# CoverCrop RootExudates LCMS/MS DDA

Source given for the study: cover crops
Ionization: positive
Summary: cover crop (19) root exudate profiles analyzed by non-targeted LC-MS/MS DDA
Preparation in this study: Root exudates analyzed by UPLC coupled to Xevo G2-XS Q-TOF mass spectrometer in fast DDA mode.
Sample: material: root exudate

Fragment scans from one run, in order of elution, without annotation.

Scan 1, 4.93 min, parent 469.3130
strong (>30%): 114.097 268.213 114.089
medium (5-30%): 324.761 227.175 207.063 196.167 275.206 331.749 212.178 212.186 325.255 228.156 326.276 155.133 322.253 322.268 223.153 182.156 277.238 213.198 276.730 210.154 229.221 227.187 210.146 386.072 452.165

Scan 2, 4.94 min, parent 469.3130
strong (>30%): 114.094 268.216 268.713
medium (5-30%): 324.759 210.152 439.361 276.729 323.237 309.254 207.069 469.312 333.270 100.114 275.210 213.198 168.068 341.244 341.263 209.165 210.097 227.177 196.173 224.137 244.205 277.227 228.167 212.172 356.277

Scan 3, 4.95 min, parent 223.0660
strong (>30%): 145.067 111.044 91.059 97.972 115.053 117.068 105.069 145.061 121.067
medium (5-30%): 91.052 104.065 167.078 131.054 119.086 207.976 163.072 194.101 135.045 102.053 116.063 109.078 163.081 146.071 77.035 79.057 149.100 159.118 117.077

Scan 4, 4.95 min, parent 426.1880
strong (>30%): 120.085 120.077 128.079 76.081 282.203 114.089
medium (5-30%): 112.118 163.100 344.152 296.216 251.174 201.124 292.194 397.287 116.088 182.157 373.238 279.080 338.239 217.159 149.034 128.071 276.210 367.219 145.103 226.206 379.220 391.246

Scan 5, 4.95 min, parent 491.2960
strong (>30%): 133.086 112.113 372.274 89.061 473.353 427.301 400.291 187.099 393.205 289.114 339.138 268.204 358.282 102.062 341.271 155.094
medium (5-30%): 155.137 434.311 209.176 224.150 315.196 456.306 312.146 256.171 447.057 239.190 328.110 489.185

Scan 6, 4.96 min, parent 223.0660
strong (>30%): 117.072 111.045 145.065 91.056 115.056 97.972
medium (5-30%): 115.050 194.094 93.073 163.083 181.085 96.937 135.077 177.086 207.977 129.067 91.064 191.008 139.079 91.048 208.113 92.055 165.081 135.043 107.049 182.083 116.059 209.110

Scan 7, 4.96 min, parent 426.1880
strong (>30%): 114.093 196.176 409.290 391.265 351.178 120.080 229.207 280.110 344.162 409.180
medium (5-30%): 295.128 409.252 100.120 149.022 293.176 235.141 373.258 304.163 319.224 232.103 380.208 391.248 197.125 272.133 325.184 296.203 213.193 414.346

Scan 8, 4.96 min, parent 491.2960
strong (>30%): 89.061 389.793 114.091 133.086 427.296 149.033 89.066 207.066 427.784 384.308 149.019 229.047 300.136 192.171
medium (5-30%): 326.256 194.119 276.004 410.223 337.214 253.152 426.275 483.233 378.060 269.071 315.178 434.782 292.233 292.984

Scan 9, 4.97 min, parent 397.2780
strong (>30%): 344.263 361.289 379.295 290.214 207.066 151.080
medium (5-30%): 379.313 362.276 273.184 245.189 345.272 152.076 149.029 227.186 163.073 255.173 380.301 254.189 363.281 235.154 268.214 149.021 302.222 185.135 353.239 123.117 213.203 380.278

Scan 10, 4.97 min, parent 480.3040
strong (>30%): 351.746 408.284 114.096 407.794 352.248
medium (5-30%): 408.789 450.293 115.103 335.747 210.154 351.247 149.024 207.071 265.111 408.805 227.176 324.689 279.709 342.745 295.214 408.300 351.764 471.315 407.808 279.208 434.291 117.057 408.000

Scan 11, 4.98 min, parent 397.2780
strong (>30%): 361.286 344.260 149.025 379.295
medium (5-30%): 255.173 362.281 273.199 207.068 163.079 273.184 114.090 362.302 151.074 245.194 345.265 290.206 380.307 290.219 301.159 107.086 166.088 128.153 72.083 379.262 123.119 361.134 227.181 245.182

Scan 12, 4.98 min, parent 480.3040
strong (>30%): 408.286 480.305 407.795 114.091 351.737 210.147 279.205 408.797
medium (5-30%): 352.248 408.781 408.308 351.249 409.302 399.280 360.258 326.040 207.064 417.165 436.330 228.160 279.707 286.190 336.745 351.755 349.722 463.226 294.702 295.200
